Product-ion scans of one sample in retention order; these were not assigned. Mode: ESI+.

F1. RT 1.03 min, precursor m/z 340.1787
84.045   4%
101.072   5%
110.072   26%
115.088   5%
129.098   3%
130.041   4%
147.077   16%
155.091   10%
166.098   3%
205.099   4%
226.111   6%
227.072   3%
227.101   19%
229.159   3%
230.103   4%
234.103   3%
244.092   5%
244.128   100%
245.129   8%
249.097   7%
266.125   14%
287.124   5%
288.111   9%
305.134   7%
321.150   3%
323.142   12%
324.149   6%
340.182   8%

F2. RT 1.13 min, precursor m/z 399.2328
130.055   1%
148.058   4%
158.088   8%
159.095   2%
175.118   11%
185.086   2%
188.069   12%
189.071   3%
197.130   10%
205.068   1%
205.096   14%
206.100   2%
211.143   1%
215.101   1%
225.123   2%
235.067   2%
235.087   2%
235.149   1%
258.144   2%
268.220   1%
271.174   2%
332.135   2%
355.184   1%
357.209   2%
381.169   1%
382.189   1%
382.230   2%
399.233   100%

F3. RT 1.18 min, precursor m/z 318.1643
86.097   22%
87.094   13%
104.056   24%
132.101   33%
142.067   12%
159.075   39%
161.083   13%
170.050   12%
172.113   53%
173.126   27%
184.151   13%
185.055   13%
187.072   100%
189.118   48%
201.062   13%
201.092   13%
201.121   19%
203.099   18%
203.134   13%
217.136   42%
229.117   24%
233.127   12%
244.123   17%
245.052   12%
245.130   30%
298.137   12%
300.149   36%
318.160   70%

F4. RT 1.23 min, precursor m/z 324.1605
86.099   19%
88.044   13%
104.053   15%
112.093   16%
120.082   15%
133.069   12%
142.068   14%
157.071   12%
168.065   14%
169.099   14%
173.125   32%
178.091   16%
183.151   31%
195.078   20%
207.115   12%
219.130   12%
228.121   12%
229.156   56%
230.160   21%
233.092   36%
244.136   23%
244.167   23%
251.139   15%
267.144   14%
272.135   100%
301.159   30%
306.137   21%
314.206   14%

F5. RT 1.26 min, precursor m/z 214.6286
84.035   20%
86.074   18%
101.071   47%
102.971   17%
109.062   18%
129.063   12%
130.050   100%
136.038   19%
143.111   16%
148.062   18%
156.084   11%
157.128   42%
158.131   10%
164.105   19%
166.126   13%
168.076   13%
168.114   15%
170.150   26%
180.085   13%
185.125   52%
185.163   9%
187.125   16%
188.076   19%
190.137   21%
197.128   15%
212.141   12%
213.097   16%

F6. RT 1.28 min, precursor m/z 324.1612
86.097   12%
110.055   7%
112.039   7%
120.082   28%
155.081   7%
156.072   16%
166.058   9%
166.089   12%
173.130   10%
175.115   8%
178.089   11%
183.149   34%
190.126   8%
207.113   26%
211.088   11%
219.148   10%
229.151   51%
244.139   9%
249.121   10%
250.124   7%
255.110   10%
271.145   8%
272.134   100%
273.131   23%
301.163   26%
301.671   7%
308.152   9%
322.188   10%

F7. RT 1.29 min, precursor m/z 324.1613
85.028   8%
116.055   9%
120.077   16%
140.146   7%
166.064   17%
174.125   10%
177.087   9%
183.147   23%
192.109   9%
195.079   11%
200.149   24%
207.110   13%
211.140   8%
213.086   10%
214.097   10%
219.145   18%
227.115   16%
229.118   14%
229.153   38%
245.149   9%
246.184   9%
254.119   11%
271.150   22%
272.131   100%
273.135   16%
296.133   8%
301.156   8%
322.170   9%

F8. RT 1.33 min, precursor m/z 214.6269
84.044   27%
85.028   8%
100.069   7%
101.065   7%
115.088   21%
127.093   15%
130.050   100%
146.059   9%
157.125   12%
158.101   9%
167.056   6%
168.103   10%
169.122   7%
185.127   19%
185.164   13%
186.140   9%
187.103   11%
187.140   11%
188.036   8%
188.074   9%
197.101   11%
209.125   9%
213.073   9%
213.123   14%

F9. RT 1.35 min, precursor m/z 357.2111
86.099   16%
102.052   16%
133.063   34%
147.076   15%
155.085   15%
173.095   30%
183.112   15%
183.145   20%
197.127   14%
198.123   10%
201.119   12%
203.102   14%
213.158   18%
222.163   11%
224.069   11%
226.127   21%
226.154   10%
227.100   30%
227.169   21%
242.148   100%
243.152   17%
244.124   14%
247.138   11%
268.163   13%
342.177   11%
355.174   33%
355.203   16%
357.208   100%

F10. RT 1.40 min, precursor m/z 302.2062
84.084   19%
86.099   23%
88.040   18%
129.104   36%
132.102   29%
140.064   15%
151.145   18%
158.076   25%
169.098   17%
171.075   16%
183.114   32%
185.166   100%
186.169   29%
188.105   30%
189.068   22%
189.097   16%
189.119   82%
199.179   37%
200.178   28%
213.159   97%
227.132   21%
227.159   18%
228.164   18%
229.149   23%
249.102   17%
300.181   27%
300.706   17%
302.202   67%

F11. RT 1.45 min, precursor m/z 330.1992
86.096   20%
116.073   29%
129.103   22%
171.151   17%
172.153   18%
173.124   13%
187.099   16%
189.088   20%
199.105   14%
199.175   38%
201.134   27%
207.028   13%
211.144   18%
212.157   16%
215.101   36%
215.138   26%
217.118   99%
219.134   17%
227.174   100%
240.129   16%
244.162   13%
251.151   13%
278.102   16%
297.139   18%
312.171   17%
313.218   15%
314.210   13%
318.065   13%

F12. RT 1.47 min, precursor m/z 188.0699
118.944   10%
142.085   7%
143.847   4%
144.081   5%
146.063   30%
159.974   6%
160.078   8%
170.088   9%
172.071   3%
175.116   8%
188.067   100%

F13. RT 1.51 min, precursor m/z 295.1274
86.099   17%
120.085   39%
133.064   6%
136.071   6%
158.064   8%
159.073   6%
166.089   100%
182.085   16%
187.112   12%
188.121   8%
201.121   6%
202.114   7%
205.100   10%
220.162   7%
227.114   10%
232.103   15%
244.169   9%
248.118   15%
248.149   12%
271.161   8%
272.171   10%
277.137   6%
278.105   12%
279.120   9%
285.130   6%
287.189   10%
293.110   15%
293.160   10%

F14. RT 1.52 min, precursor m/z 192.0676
88.031   8%
98.062   14%
104.053   23%
105.045   12%
119.078   7%
131.075   11%
133.026   26%
144.028   9%
144.060   100%
145.065   8%
146.058   85%
147.060   13%
150.022   9%
150.052   53%
156.070   12%
163.084   11%
165.132   11%
171.077   9%
174.054   31%
175.058   12%

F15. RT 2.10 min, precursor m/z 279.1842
84.081   4%
86.095   3%
116.070   100%
117.074   5%
129.101   14%
185.164   2%
195.113   3%
197.164   3%
210.158   5%
212.135   3%
213.158   2%
229.154   2%
230.148   14%
238.153   3%
256.164   6%
279.186   6%

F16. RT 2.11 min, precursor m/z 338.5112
86.096   9%
110.071   53%
111.070   8%
116.067   7%
120.081   13%
129.080   8%
129.101   33%
130.084   8%
147.112   27%
153.086   6%
175.116   6%
182.113   10%
184.109   8%
217.131   17%
226.130   11%
226.153   19%
231.123   7%
233.161   13%
234.169   10%
240.123   9%
244.163   100%
245.168   18%
248.149   8%
266.161   16%
274.151   8%
313.151   12%
313.189   9%
336.190   6%

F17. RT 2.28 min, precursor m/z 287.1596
86.099   4%
112.088   7%
115.085   2%
116.040   3%
116.070   100%
117.073   8%
120.082   9%
155.083   4%
156.094   3%
166.062   2%
169.086   3%
169.107   11%
171.109   7%
172.083   2%
174.088   3%
174.109   4%
175.104   4%
185.161   4%
186.132   5%
197.102   8%
198.107   2%
214.128   33%
215.129   6%
217.129   3%
228.118   3%
252.128   3%

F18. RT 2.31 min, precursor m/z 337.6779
84.045   2%
101.073   4%
120.081   6%
130.050   6%
136.071   4%
143.116   60%
144.117   5%
147.077   9%
169.135   4%
171.113   43%
172.116   3%
191.114   2%
212.111   3%
219.114   4%
223.103   5%
227.102   7%
233.127   17%
233.162   5%
234.127   2%
244.127   100%
245.132   10%
261.091   3%
261.124   7%
261.154   5%
262.124   2%

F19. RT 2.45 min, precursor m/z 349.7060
86.096   7%
120.065   12%
121.066   6%
129.099   5%
143.117   99%
144.118   10%
171.111   100%
171.146   6%
172.120   6%
183.147   54%
197.132   6%
199.109   10%
199.141   11%
211.142   27%
215.137   9%
217.116   74%
218.126   7%
244.158   6%
245.171   5%
251.137   5%
256.149   8%
268.163   12%
294.182   13%
300.151   8%
312.189   53%
313.192   8%
318.167   27%
319.172   6%

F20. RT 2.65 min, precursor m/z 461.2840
110.071   22%
171.118   2%
173.120   3%
178.134   12%
183.146   8%
197.129   4%
201.088   2%
203.124   3%
205.097   5%
211.145   6%
215.140   5%
217.131   2%
223.154   23%
224.155   3%
229.153   100%
230.154   15%
231.114   4%
245.130   3%
251.149   28%
252.147   7%
263.141   15%
316.180   3%
360.193   5%
361.195   3%
441.247   2%
459.194   3%
459.253   10%
461.285   53%

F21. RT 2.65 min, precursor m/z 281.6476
86.097   100%
104.052   32%
110.066   11%
120.086   10%
130.050   12%
130.084   13%
132.103   32%
138.087   12%
157.092   18%
175.106   48%
181.093   12%
183.150   12%
185.064   15%
185.088   42%
199.104   12%
200.090   12%
203.103   40%
205.094   10%
211.106   9%
228.137   21%
229.156   78%
230.138   10%
236.132   12%
246.143   54%
247.106   11%
247.144   15%
251.146   11%
259.125   13%

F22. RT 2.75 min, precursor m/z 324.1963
86.093   7%
110.072   9%
116.070   100%
117.074   8%
120.078   2%
136.073   2%
166.056   5%
169.133   4%
178.138   3%
181.109   4%
185.163   14%
192.070   7%
193.091   3%
197.129   4%
209.103   27%
213.158   6%
215.143   2%
227.105   4%
233.139   4%
244.126   17%
253.168   3%
261.138   3%
279.146   3%
294.175   2%
294.195   3%
306.148   2%
322.133   3%
322.186   30%

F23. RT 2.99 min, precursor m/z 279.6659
86.097   3%
103.057   4%
120.081   100%
120.103   4%
121.083   16%
131.046   7%
166.085   83%
167.082   5%
167.115   13%
169.130   8%
171.114   4%
171.150   49%
172.152   5%
180.101   10%
182.114   7%
183.139   5%
195.109   7%
197.128   15%
199.141   58%
200.148   3%
211.153   3%
217.132   3%
233.163   3%
263.138   16%
264.135   4%
266.185   4%
267.196   4%
268.200   3%

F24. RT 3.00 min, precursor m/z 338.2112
86.080   3%
86.097   4%
110.072   6%
116.070   100%
117.074   7%
143.118   2%
166.060   12%
166.094   3%
167.064   3%
176.071   2%
177.075   3%
183.149   3%
185.167   3%
209.140   4%
210.112   2%
211.139   3%
220.111   5%
223.153   3%
224.143   3%
233.138   9%
237.134   43%
238.134   13%
251.150   9%
261.131   10%
279.102   3%
279.143   3%
324.221   3%
332.199   3%

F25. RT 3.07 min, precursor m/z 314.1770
84.084   5%
86.098   10%
128.088   4%
130.046   6%
132.099   7%
150.064   5%
154.099   4%
155.081   11%
167.078   5%
194.105   4%
201.127   6%
211.150   6%
217.131   100%
218.139   14%
219.139   4%
229.151   15%
240.175   4%
243.122   4%
244.916   4%
245.086   4%
245.127   86%
246.132   16%
252.125   9%
255.214   4%
257.135   4%
284.138   6%
302.146   16%
314.175   7%

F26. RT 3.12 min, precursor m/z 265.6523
86.096   70%
116.076   12%
120.068   8%
120.083   34%
127.084   100%
128.080   17%
132.100   28%
137.070   17%
142.061   15%
146.092   16%
151.073   13%
155.053   20%
155.081   77%
156.077   11%
183.149   19%
199.121   14%
200.132   9%
217.132   36%
218.150   23%
220.147   13%
227.109   11%
229.157   31%
233.097   9%
245.125   30%
248.088   11%
253.173   11%
256.145   69%
257.148   15%

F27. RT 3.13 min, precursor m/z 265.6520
86.096   28%
120.067   14%
120.085   74%
121.068   12%
127.085   100%
132.100   32%
138.044   14%
153.054   19%
155.085   39%
162.084   17%
166.082   15%
172.040   18%
172.106   8%
178.134   22%
199.120   24%
217.133   45%
229.854   6%
233.100   11%
243.150   30%
245.127   30%
252.141   24%
256.145   31%

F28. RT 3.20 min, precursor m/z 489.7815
86.096   5%
116.069   11%
169.130   3%
173.127   31%
198.119   3%
201.123   12%
226.083   3%
226.118   29%
227.115   4%
228.131   4%
229.152   56%
230.123   3%
230.154   6%
243.107   6%
244.128   3%
247.153   3%
263.141   3%
312.172   3%
326.206   100%
327.210   19%
328.203   3%
340.163   21%
341.165   4%
425.250   3%
426.229   4%
439.290   3%
453.248   16%
454.254   5%

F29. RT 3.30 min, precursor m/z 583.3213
116.069   81%
147.082   27%
182.079   19%
183.151   26%
184.152   22%
203.091   22%
212.103   35%
217.127   21%
220.143   23%
229.152   100%
230.111   92%
230.162   52%
231.098   26%
235.106   29%
244.128   20%
245.112   41%
247.146   22%
263.139   30%
269.110   24%
284.133   27%
326.206   33%
328.186   28%
337.219   21%
440.203   21%
495.277   19%
580.287   22%
580.314   30%
581.313   29%

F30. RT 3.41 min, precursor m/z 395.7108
86.098   19%
110.072   14%
116.069   21%
132.106   11%
166.059   36%
193.071   14%
203.073   11%
211.098   12%
211.144   22%
229.110   13%
229.154   100%
230.153   35%
237.127   19%
246.125   11%
247.139   18%
251.149   19%
261.123   25%
267.156   15%
269.125   12%
279.121   13%
279.148   19%
293.169   12%
297.213   13%
332.209   11%
350.212   42%
351.204   11%
376.189   17%
378.204   12%

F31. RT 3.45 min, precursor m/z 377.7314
116.070   8%
118.085   4%
183.145   8%
195.103   2%
197.127   5%
213.089   3%
217.130   3%
225.170   4%
229.153   100%
230.154   17%
231.122   3%
237.169   3%
244.129   3%
245.125   2%
254.189   2%
263.138   7%
264.127   2%
265.164   4%
282.192   13%
283.198   3%
290.136   5%
296.197   6%
312.185   4%
330.163   3%
344.176   3%
360.189   3%
376.224   5%
377.736   3%

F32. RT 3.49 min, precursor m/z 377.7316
102.058   9%
111.014   11%
116.059   15%
130.063   12%
153.109   11%
169.132   11%
170.084   11%
173.062   13%
183.150   39%
195.081   10%
195.145   14%
197.131   17%
207.174   14%
226.167   20%
229.107   20%
229.155   100%
237.166   13%
250.114   11%
263.138   16%
265.164   26%
267.122   11%
280.155   12%
282.191   37%
300.213   10%
305.152   12%
351.145   10%
360.204   12%
362.201   10%

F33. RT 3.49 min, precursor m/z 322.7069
116.071   43%
129.109   27%
147.058   22%
151.118   14%
162.105   17%
165.102   16%
178.133   100%
178.166   5%
192.080   21%
209.104   18%
211.141   12%
219.146   15%
230.027   15%
234.024   11%
245.129   10%
246.185   20%
251.114   14%
256.169   15%
258.208   11%
262.015   20%
291.175   11%
291.216   42%
302.139   13%
304.100   10%
319.219   33%
320.219   14%
321.035   17%

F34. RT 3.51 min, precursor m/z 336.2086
86.095   25%
87.098   3%
120.059   7%
120.081   100%
121.082   12%
122.069   4%
126.057   8%
132.101   92%
133.103   8%
167.117   12%
169.136   8%
171.114   4%
171.148   66%
176.095   5%
194.119   4%
195.110   31%
196.114   6%
197.123   5%
199.144   49%
212.137   4%
217.134   13%
245.128   15%
279.166   15%
294.185   9%
296.142   4%
296.191   15%
297.209   4%
314.185   30%

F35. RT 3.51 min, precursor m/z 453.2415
104.057   16%
118.087   95%
120.078   30%
136.072   15%
186.125   15%
199.106   53%
211.182   17%
215.140   26%
217.101   16%
217.129   43%
219.148   85%
227.101   40%
229.113   19%
245.129   36%
247.132   48%
248.144   15%
263.142   24%
296.150   20%
300.171   15%
312.190   16%
316.166   39%
318.185   41%
326.161   16%
344.178   100%
345.181   24%
383.221   16%
387.239   16%
392.192   17%

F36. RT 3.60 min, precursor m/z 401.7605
110.062   7%
116.067   10%
152.074   7%
166.060   9%
183.144   10%
197.127   9%
213.125   8%
217.135   7%
224.148   8%
229.153   100%
230.151   29%
233.134   9%
234.124   16%
245.130   8%
249.093   14%
251.151   40%
252.149   14%
261.126   13%
271.103   8%
279.139   17%
280.147   15%
284.138   9%
287.164   13%
320.211   7%
346.225   9%
364.229   28%
366.092   7%
376.203   13%

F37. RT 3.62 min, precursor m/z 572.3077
116.070   11%
171.151   9%
183.146   7%
185.164   4%
197.063   4%
197.089   14%
199.144   11%
215.140   8%
217.133   7%
229.155   100%
230.111   31%
230.158   13%
233.135   5%
244.132   8%
245.123   9%
249.150   4%
296.200   4%
316.165   13%
344.106   4%
344.162   17%
344.184   15%
345.175   5%
412.234   4%
426.234   4%
553.295   8%
569.299   4%
570.340   5%
572.314   8%

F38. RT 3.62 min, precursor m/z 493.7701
116.071   100%
117.073   12%
136.080   9%
155.079   12%
183.150   18%
195.114   9%
199.149   10%
203.107   11%
217.139   13%
229.156   29%
230.161   16%
235.146   33%
244.162   8%
245.124   20%
246.132   8%
247.158   9%
259.124   10%
263.137   44%
264.137   13%
288.120   8%
329.124   9%
337.224   14%
361.200   9%
365.233   14%
385.236   12%
439.237   9%
440.276   11%
446.175   8%

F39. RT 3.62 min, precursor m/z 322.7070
86.099   24%
116.067   57%
117.076   18%
178.133   100%
178.160   5%
179.133   47%
180.098   28%
189.106   23%
190.055   14%
199.164   11%
206.123   59%
207.134   6%
214.097   13%
218.125   17%
234.142   21%
285.131   10%
291.218   43%
292.086   11%
292.196   17%
296.156   14%
319.208   72%
320.219   13%
321.147   15%

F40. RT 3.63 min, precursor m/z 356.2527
86.098   24%
116.072   16%
132.094   9%
154.054   9%
154.157   28%
155.115   8%
171.153   8%
183.144   8%
198.139   10%
207.147   18%
211.178   14%
219.998   11%
226.164   9%
229.134   9%
229.156   14%
239.167   29%
243.117   18%
243.144   12%
243.174   28%
244.141   9%
244.168   12%
245.144   15%
274.042   11%
277.172   8%
339.102   9%
345.157   8%
354.200   38%
356.253   100%

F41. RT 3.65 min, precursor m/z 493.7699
116.070   94%
155.087   33%
174.054   26%
183.147   28%
194.121   18%
207.114   46%
214.160   18%
217.131   21%
229.109   33%
229.155   100%
230.155   33%
235.116   25%
235.143   61%
237.154   18%
244.124   24%
245.123   49%
263.139   47%
270.185   20%
295.125   20%
327.163   20%
327.220   22%
374.115   18%
378.150   19%
379.203   22%
399.209   28%
408.199   19%
491.294   31%
492.229   38%

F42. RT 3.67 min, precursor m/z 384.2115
86.100   29%
116.075   24%
120.083   32%
154.083   31%
155.085   15%
172.111   16%
177.066   14%
182.122   22%
211.149   18%
215.139   61%
216.140   19%
229.150   15%
231.110   20%
231.164   16%
239.133   15%
244.081   15%
244.135   17%
246.070   20%
262.160   15%
264.185   14%
267.094   30%
267.132   100%
297.166   14%
309.185   15%
318.194   15%
338.202   17%
366.186   45%
381.289   17%

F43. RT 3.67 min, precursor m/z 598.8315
116.071   16%
144.099   18%
211.149   13%
215.132   15%
215.142   15%
217.132   27%
227.094   21%
229.118   23%
229.154   58%
230.114   16%
243.170   23%
245.112   82%
246.120   20%
263.141   22%
271.163   26%
326.203   20%
331.160   14%
337.216   18%
342.180   23%
344.181   100%
345.181   14%
360.184   14%
427.262   22%
455.255   25%
472.290   18%
560.272   15%
583.321   44%
584.323   20%

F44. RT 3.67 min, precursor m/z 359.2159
110.066   18%
116.071   77%
132.102   18%
133.068   26%
164.039   41%
166.060   86%
167.062   26%
170.088   19%
183.146   19%
184.104   18%
194.117   18%
198.148   45%
213.107   19%
218.127   18%
229.151   100%
231.149   22%
233.134   27%
234.101   21%
234.128   20%
239.175   17%
249.124   26%
250.172   19%
262.127   20%
277.169   28%
279.142   73%
313.217   19%
323.099   18%
357.180   19%

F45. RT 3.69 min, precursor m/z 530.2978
116.068   11%
120.080   17%
136.075   9%
155.083   12%
169.131   7%
174.137   7%
183.147   11%
197.133   8%
199.106   7%
205.101   6%
213.125   8%
215.139   40%
216.144   8%
217.134   17%
226.118   12%
227.109   7%
229.119   12%
229.154   100%
230.163   13%
231.135   8%
232.122   8%
244.128   15%
261.134   8%
274.148   8%
283.110   8%
325.185   8%
527.305   8%
530.302   48%

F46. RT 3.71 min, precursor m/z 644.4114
116.070   11%
118.079   11%
155.086   11%
178.133   64%
183.149   12%
195.118   12%
199.111   11%
206.130   40%
211.145   31%
212.134   14%
215.140   17%
217.132   12%
227.098   12%
229.129   15%
229.155   46%
230.117   18%
234.128   11%
244.132   24%
245.118   19%
247.126   11%
291.214   54%
292.215   11%
319.210   90%
320.219   22%
341.178   19%
344.176   25%
345.186   11%
644.412   100%

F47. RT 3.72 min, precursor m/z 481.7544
116.078   42%
120.082   100%
167.057   29%
167.086   27%
183.147   55%
191.074   22%
213.161   34%
215.140   52%
217.137   36%
223.108   52%
223.144   26%
227.092   30%
229.150   93%
235.109   28%
244.112   28%
245.131   44%
255.156   32%
268.165   38%
302.151   30%
326.207   30%
360.189   69%
365.207   22%
374.174   21%
394.195   24%
398.246   24%
427.245   21%
479.231   23%
480.162   25%

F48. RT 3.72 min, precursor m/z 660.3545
116.070   24%
169.127   13%
183.151   17%
198.120   11%
211.139   11%
215.137   23%
217.132   12%
229.153   100%
230.117   14%
230.160   21%
231.117   12%
235.110   14%
244.129   30%
245.113   42%
251.151   11%
263.138   14%
296.151   12%
317.144   11%
328.206   10%
342.174   11%
348.163   12%
360.191   21%
365.201   13%
383.231   19%
440.258   10%
489.235   12%
529.302   18%
530.297   10%

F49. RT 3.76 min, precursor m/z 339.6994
86.092   5%
116.070   100%
117.038   4%
117.075   6%
129.078   4%
143.121   6%
166.084   6%
185.108   15%
195.052   4%
196.092   5%
212.056   5%
212.083   6%
212.116   32%
213.115   7%
220.069   4%
227.091   6%
244.128   10%
252.105   5%
258.136   5%
269.109   4%
291.045   4%
297.148   3%
308.147   3%
308.170   4%
324.227   3%
325.173   6%
325.205   13%
326.215   8%

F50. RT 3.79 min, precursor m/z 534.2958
115.088   17%
143.083   18%
166.125   15%
169.128   14%
203.079   14%
211.129   15%
213.160   20%
215.138   35%
229.128   18%
229.163   47%
230.124   15%
240.146   16%
242.140   22%
244.130   23%
245.114   100%
250.192   16%
253.121   20%
263.141   17%
289.134   14%
291.160   19%
302.165   22%
326.216   14%
427.276   18%
456.184   14%
531.267   14%
531.316   14%
532.255   24%
532.285   23%

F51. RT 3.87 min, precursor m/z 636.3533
116.072   12%
120.079   18%
166.085   100%
167.090   16%
171.149   27%
199.110   13%
199.143   35%
217.131   9%
227.100   39%
229.153   37%
242.149   9%
244.129   18%
245.120   30%
255.106   10%
265.117   11%
265.145   23%
292.103   9%
314.174   16%
342.172   16%
344.144   9%
358.210   16%
455.256   20%
472.292   18%
491.242   66%
492.256   14%
583.255   11%
583.328   35%
619.315   16%

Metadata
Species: Staphylococcus pasteuri
Instrument: maXis
Preparation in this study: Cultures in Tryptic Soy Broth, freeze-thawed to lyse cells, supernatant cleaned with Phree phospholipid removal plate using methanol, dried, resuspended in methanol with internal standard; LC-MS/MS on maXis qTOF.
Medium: Tryptic Soy Broth
Extract: methanol
Setting: healthy human skin isolate
Material: bacterial culture supernatant extract
Data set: Staphylococcus healthy skin isolates
Accession: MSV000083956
